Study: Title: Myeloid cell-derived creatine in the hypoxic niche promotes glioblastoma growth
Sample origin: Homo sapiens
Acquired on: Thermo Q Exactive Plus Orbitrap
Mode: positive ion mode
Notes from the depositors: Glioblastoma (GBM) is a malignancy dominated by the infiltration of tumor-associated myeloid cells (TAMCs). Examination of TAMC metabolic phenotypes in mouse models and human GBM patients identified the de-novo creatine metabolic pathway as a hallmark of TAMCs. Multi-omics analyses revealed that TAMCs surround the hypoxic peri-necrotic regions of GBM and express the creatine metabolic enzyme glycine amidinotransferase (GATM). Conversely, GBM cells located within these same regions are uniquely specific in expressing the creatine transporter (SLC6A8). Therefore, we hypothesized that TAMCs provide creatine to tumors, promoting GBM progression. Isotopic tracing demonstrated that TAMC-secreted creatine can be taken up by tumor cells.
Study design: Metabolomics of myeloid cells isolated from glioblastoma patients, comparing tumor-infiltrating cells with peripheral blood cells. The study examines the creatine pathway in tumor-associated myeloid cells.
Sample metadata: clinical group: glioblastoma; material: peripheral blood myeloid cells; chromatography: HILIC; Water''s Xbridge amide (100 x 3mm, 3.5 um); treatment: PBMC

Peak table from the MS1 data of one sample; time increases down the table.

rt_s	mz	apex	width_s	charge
522	147.9981	3.1e4	14	-
522	213.9344	2.6e4	34	-
522	187.1077	2.5e4	58	-
522	218.8599	2.4e4	56	-
522	259.0603	1.9e4	8	-
522	83.0805	1.4e4	32	-
524	121.9743	7.0e4	56	-
524	106.0393	3.0e4	24	-
524	238.9872	2.4e4	24	-
524	398.2415	2.3e4	16	-
524	111.0916	2.1e4	60	-
524	174.1278	2.0e4	60	-
524	151.0615	1.8e4	56	-
526	188.1280	1.3e5	16	-
526	244.7868	3.7e4	12	-
526	246.7840	3.5e4	14	-
526	102.0913	3.2e4	64	-
526	79.9923	2.5e4	18	-
526	136.9143	2.2e4	16	-
526	96.0443	2.2e4	58	-
526	168.8622	2.0e4	16	-
526	154.0864	1.7e4	16	-
526	167.0928	1.5e4	40	-
528	141.0658	1.8e5	12	-
528	225.1889	2.8e4	58	-
528	123.9715	2.4e4	52	-
528	362.7013	2.0e4	16	-
528	83.0516	1.8e4	58	-
528	164.0918	1.7e4	16	-
528	282.1193	1.7e4	12	-
528	112.0756	1.4e4	22	-
530	83.0577	7.9e4	32	-
530	174.1124	4.4e4	16	-
530	181.0971	2.7e4	16	-
530	386.8394	2.6e4	8	-
530	110.0600	2.5e4	58	-
530	180.9872	2.4e4	18	-
530	200.8938	1.9e4	20	-
530	98.0713	1.8e4	22	-
530	146.9255	1.7e4	22	-
530	229.1408	1.5e4	20	-
530	328.8810	1.5e4	8	-
530	266.1515	1.5e4	10	-
532	236.9772	9.0e4	10	-
532	310.9096	7.0e4	8	-
532	252.9512	7.0e4	8	-
532	251.9433	4.6e4	10	-
532	312.9069	3.5e4	10	-
532	118.1226	3.3e4	18	-
532	146.1591	3.2e4	52	-
532	384.8419	3.1e4	8	-
532	172.1525	3.1e4	62	-
532	81.0421	3.0e4	38	-
532	190.1437	1.9e4	10	-
532	160.1161	1.6e4	54	-
534	235.9693	6.1e4	10	-
534	326.8835	4.1e4	8	-
534	172.1192	3.6e4	14	-
534	226.0730	1.5e4	16	-
534	173.0782	1.3e4	10	-
536	286.2488	1.4e5	80	-
536	62.9819	3.0e4	58	-
536	139.1230	2.2e4	34	-
536	196.1179	2.0e4	20	-
536	304.7427	2.0e4	16	-
536	153.0655	1.5e4	32	-
536	306.2637	1.2e4	20	-
536	446.2367	1.1e4	14	-
538	162.1124	2.3e5	10	-
538	77.0709	6.1e4	20	-
538	137.9483	4.4e4	34	-
538	230.8101	4.0e4	58	-
538	324.1583	2.3e4	50	-
538	254.1598	2.2e4	62	-
538	118.0770	1.7e4	28	-
538	257.1857	1.6e4	10	-
538	75.0917	1.5e4	34	-
538	87.0997	1.2e4	18	-
540	96.9218	2.7e5	60	-
540	376.2588	4.7e4	30	-
540	212.8388	3.4e4	38	-
540	117.1022	3.2e4	64	-
540	127.0502	2.7e4	16	-
540	395.2915	2.3e4	20	-
540	444.3315	2.3e4	54	-
540	133.0317	1.9e4	12	-
540	258.2176	1.7e4	46	-
540	270.8848	1.5e4	26	-
540	260.2223	1.3e4	28	-
540	131.0895	1.1e4	20	-
540	257.1790	1.1e4	24	-
542	252.0776	2.8e5	10	-
542	288.1486	7.9e4	10	-
542	306.0072	5.0e4	10	-
542	231.0934	4.6e4	8	-
542	127.0323	2.8e4	10	-
542	310.0360	2.8e4	8	-
542	226.8207	2.1e4	52	-
542	137.9435	1.7e4	12	-
542	214.1802	1.5e4	16	-
544	268.0516	2.9e5	10	1
544	186.1059	1.1e5	10	-
544	285.2170	7.1e4	8	-
544	290.0334	6.6e4	10	-
544	211.1651	5.9e4	8	-
544	326.0097	4.1e4	10	-
544	164.1393	3.0e4	10	-
544	274.0596	2.6e4	8	-
544	328.0073	2.1e4	8	-
544	286.2382	1.3e4	22	-
544	403.0817	1.2e4	26	-
546	120.0556	6.6e4	48	-
546	166.1073	2.6e4	32	-
546	106.0525	1.9e4	50	-
546	194.1285	1.5e4	22	-
546	377.2620	1.2e4	30	-
548	271.2018	3.4e4	12	-
548	99.0552	3.1e4	60	-
548	405.0528	2.1e4	20	-
548	124.0757	1.6e4	58	-
548	400.3056	1.5e4	16	-
550	128.9535	6.2e4	58	-
550	172.8515	5.0e4	38	-
550	156.8774	2.6e4	46	-
550	308.0909	2.1e4	50	-
550	210.8468	1.9e4	50	-
550	263.2047	1.8e4	44	-
552	69.0448	3.9e4	72	-
552	60.0576	2.4e4	54	-
552	161.0919	2.3e4	38	-
552	155.0814	2.3e4	44	-
552	148.1718	1.9e4	14	-
552	230.1750	1.7e4	14	-
552	138.0664	1.6e4	18	-
552	154.0934	1.2e4	22	-
554	247.0577	1.0e5	8	-
554	432.2800	4.6e4	84	1
554	387.1796	2.0e4	34	-
554	212.8439	2.0e4	32	-
554	328.1965	1.7e4	14	-
554	228.8179	1.6e4	10	-
554	83.0873	1.5e4	46	-
554	215.1576	1.4e4	32	-
554	196.1258	1.2e4	16	-
556	388.2537	8.1e4	76	-
556	247.2097	2.1e4	54	-
556	488.3578	2.0e4	50	-
556	180.9039	1.7e4	34	-
556	422.1949	1.5e4	22	-
556	265.2122	1.5e4	14	-
556	139.9453	1.4e4	18	-
556	143.1179	1.4e4	18	-
556	146.9803	1.4e4	26	-
556	497.2361	1.4e4	16	-
558	241.1545	1.2e5	54	1
558	143.0815	6.3e4	14	-
558	170.8542	5.7e4	54	-
558	154.8802	3.7e4	20	-
558	476.3060	3.7e4	46	-
558	130.1590	3.7e4	66	-
558	351.1577	3.2e4	38	-
558	210.1335	2.6e4	60	-
558	224.0879	2.2e4	14	-
558	165.1022	1.9e4	40	-
558	248.7815	1.9e4	28	-
558	86.0713	1.2e4	28	-
558	345.2310	1.1e4	28	-
558	87.0998	9.9e3	14	-
560	214.8361	4.1e4	50	-
560	228.8129	3.6e4	40	-
560	125.1073	2.6e4	16	-
560	320.7165	1.9e4	30	-
560	198.8621	1.5e4	36	-
560	132.0966	1.4e4	22	-
560	252.8575	1.3e4	12	-
562	155.0871	8.3e4	58	-
562	445.2331	6.3e4	16	-
562	176.1281	4.9e4	14	-
562	192.1228	4.2e4	8	-
562	100.0869	2.9e4	64	-
562	230.2478	2.6e4	60	-
562	196.8779	2.5e4	48	-
562	189.1232	2.0e4	36	-
562	184.1808	1.6e4	16	-
562	83.0805	1.5e4	16	-
562	124.0393	1.4e4	34	-
562	199.0011	1.3e4	16	-
564	158.1539	3.4e5	68	1
564	153.0901	2.2e5	56	-
564	176.1394	3.7e4	16	-
564	73.0760	2.3e4	50	-
564	254.9109	2.1e4	32	-
564	125.0902	1.4e4	46	-
564	190.0974	1.2e4	14	-
566	197.0007	1.0e5	10	-
566	83.0639	3.3e4	12	-
566	238.0273	2.6e4	12	-
566	156.1131	1.4e4	16	-
566	236.9447	1.2e4	12	-
568	203.1390	1.6e5	10	-
568	169.9648	5.2e4	10	-
568	287.2521	3.2e4	58	-
568	244.1907	3.1e4	56	-
568	172.1332	2.8e4	40	-
568	337.1423	2.4e4	54	-
568	232.1906	1.2e4	20	-
570	435.3158	2.5e5	16	-
570	92.0164	5.9e4	10	-
570	243.8973	5.8e4	8	-
570	151.0536	5.5e4	8	-
570	227.9234	5.1e4	8	-
570	116.1069	4.1e4	60	-
570	185.9387	4.0e4	10	-
570	245.8948	3.2e4	8	-
570	311.2326	2.9e4	12	-
570	87.0553	2.1e4	52	-
570	139.1229	1.8e4	16	-
570	301.2048	1.7e4	20	-
570	274.2376	1.4e4	24	-
570	186.0580	1.1e4	22	-
572	122.0964	4.1e4	36	-
572	158.9219	2.4e4	56	-
572	145.1335	1.7e4	50	-
572	141.1385	1.2e4	12	-
572	133.0977	1.2e4	34	-
574	144.9274	2.0e5	64	-
574	126.1025	7.4e4	12	-
574	152.8882	7.1e4	20	-
574	170.1287	6.4e4	64	-
574	83.0581	6.0e4	10	-
574	186.8282	4.0e4	58	-
574	168.0767	2.4e4	26	-
574	92.0602	1.6e4	22	-
576	96.9275	1.6e5	6	-
576	140.0015	5.4e4	29	-
576	154.8853	2.8e4	18	-
576	156.0768	2.5e4	8	-
576	236.8312	2.3e4	12	-
576	123.0530	2.0e4	42	-
576	177.0881	1.9e4	32	-
576	126.0913	1.3e4	42	-
578	234.8339	6.3e4	10	-
578	190.1296	4.7e4	8	-
578	334.7899	3.4e4	8	-
578	432.2375	3.2e4	66	-
578	133.0739	2.5e4	8	-
580	252.8055	9.7e4	21	-
580	322.8579	5.8e4	8	-
580	306.7741	5.5e4	8	-
582	276.8315	4.1e5	19	-
582	237.9787	3.1e5	25	-
582	207.9885	2.3e5	8	-
582	170.8595	1.4e5	19	-
582	278.8294	1.3e5	19	-
582	321.1307	1.1e5	27	-
582	298.8131	9.4e4	10	-
582	638.6988	8.6e4	19	-
582	84.0574	8.6e4	101	-
582	287.1169	8.3e4	8	-
582	476.7434	7.5e4	6	-
582	234.8398	6.5e4	19	-
582	139.9147	6.3e4	21	-
582	189.0522	5.1e4	6	-
584	198.9594	1.8e5	17	-
584	136.9305	1.6e5	10	-
584	151.0964	1.2e5	113	-
584	312.8080	1.1e5	21	-
584	358.8343	8.6e4	19	-
584	212.1492	7.8e4	77	-
584	316.7852	7.8e4	17	-
584	409.1830	7.7e4	23	-
584	193.9980	7.4e4	15	-
584	512.7203	7.0e4	19	-
584	79.9857	6.9e4	19	-
584	86.0600	6.6e4	81	-
584	438.8058	6.3e4	11	-
584	284.1622	6.1e4	15	-
584	80.0153	4.2e4	19	-
586	338.8317	3.9e5	19	-
586	140.9174	3.3e5	19	-
586	74.0600	3.3e5	66	-
586	414.2150	2.9e5	23	-
586	136.9327	2.8e5	10	-
586	79.9872	2.7e5	15	-
586	136.9473	2.6e5	15	-
586	356.8548	2.3e5	15	-
586	165.9666	2.2e5	13	-
586	396.0220	2.0e5	11	-
586	434.8480	1.8e5	11	-
586	472.7850	1.7e5	13	-
586	136.9511	1.3e5	15	-
586	350.7818	1.1e5	13	-
586	300.1567	8.2e4	11	-
586	79.9814	7.2e4	13	-
586	62.0602	7.0e4	35	-
586	174.8958	6.8e4	17	-
586	414.7618	6.8e4	17	-
586	113.0709	6.7e4	23	-
586	191.9822	6.5e4	17	-
586	276.9078	6.1e4	19	-
586	408.8058	5.9e4	10	-
586	214.8494	5.4e4	15	-
586	128.1069	3.3e4	19	-
588	308.8494	4.1e5	11	-
588	626.8238	3.9e5	8	-
588	122.9245	3.7e5	15	-
588	210.8726	3.5e5	15	-
588	512.8739	3.0e5	11	-
588	434.8293	3.0e5	13	-
588	628.8011	2.9e5	8	-
588	238.8756	2.9e5	19	-
588	532.8255	2.9e5	11	-
588	470.8063	2.7e5	11	-
588	220.9014	2.7e5	13	-
588	330.8185	2.4e5	15	-
588	416.8948	2.3e5	10	-
588	318.8992	2.2e5	17	-
588	166.9506	2.1e5	15	-
588	318.8783	2.1e5	13	-
588	310.8470	2.1e5	11	-
588	630.7800	1.8e5	11	-
588	376.8063	1.7e5	15	-
588	392.9058	1.6e5	15	-
588	293.9543	1.6e5	11	-
588	266.8391	1.6e5	15	-
588	630.8023	1.5e5	10	-
588	338.8502	1.5e5	15	-
588	534.8046	1.5e5	11	-
588	434.8672	1.4e5	11	-
588	454.8320	1.4e5	13	-
588	152.0221	1.4e5	15	-
588	610.8498	1.3e5	10	-
588	310.8286	1.2e5	13	-
588	340.8295	1.2e5	19	-
588	138.9329	1.2e5	10	-
588	514.8725	1.2e5	13	-
588	406.8263	1.2e5	10	-
588	365.1568	1.1e5	21	-
588	116.8909	1.1e5	15	-
588	493.9986	1.1e5	8	-
588	472.8039	1.1e5	11	-
588	474.7644	9.8e4	15	-
588	536.7646	9.5e4	19	-
588	145.0971	9.0e4	95	-
588	240.8737	9.0e4	13	-
588	222.9001	8.6e4	15	-
588	348.0688	8.0e4	13	-
588	516.8325	7.8e4	13	-
588	208.0136	7.7e4	13	-
588	124.9227	7.5e4	15	-
588	532.8441	7.4e4	8	-
588	123.0143	6.2e4	17	-
588	197.9752	6.1e4	10	-
588	312.8263	5.2e4	13	-
588	497.2357	5.1e4	21	-
590	374.8086	4.1e5	15	-
590	180.8713	3.5e5	15	-
590	532.8061	3.3e5	11	-
590	294.9291	3.1e5	19	-
590	232.8417	2.6e5	19	-
590	276.8502	2.4e5	15	-
590	534.7854	2.2e5	11	-
590	436.8087	1.9e5	13	-
590	136.9489	1.9e5	13	-
590	628.8231	1.7e5	10	-
590	80.9867	1.6e5	17	-
590	212.8700	1.6e5	15	-
590	136.9214	1.5e5	15	-
590	632.7608	1.5e5	11	-
590	176.8673	1.4e5	11	-
590	169.9607	1.4e5	15	-
590	212.8518	1.4e5	19	-
590	192.9065	1.3e5	13	-
590	412.7639	1.3e5	21	-
590	177.9666	1.2e5	13	-
590	348.7845	1.2e5	15	-
590	236.8964	1.2e5	13	-
590	245.1149	1.1e5	15	-
590	77.9263	1.1e5	13	-
590	436.8273	1.0e5	10	-
590	320.8780	9.9e4	23	-
590	634.7390	9.7e4	13	-
590	408.8236	9.3e4	11	-
590	486.8368	9.0e4	10	-
590	514.8537	9.0e4	13	-
590	416.8764	9.0e4	15	-
590	278.9517	8.9e4	17	-
590	268.8369	8.1e4	15	-
590	140.9425	7.8e4	13	-
590	388.8603	7.5e4	8	-
590	474.7827	7.3e4	15	-
590	612.8281	6.9e4	11	-
590	93.0650	6.6e4	113	-
590	636.7191	6.5e4	15	-
590	490.8827	6.1e4	15	-
590	538.7631	5.9e4	15	-
590	79.9977	5.5e4	19	-
590	350.8952	5.0e4	21	-
590	376.9299	4.6e4	21	-
592	168.8620	2.7e5	21	-
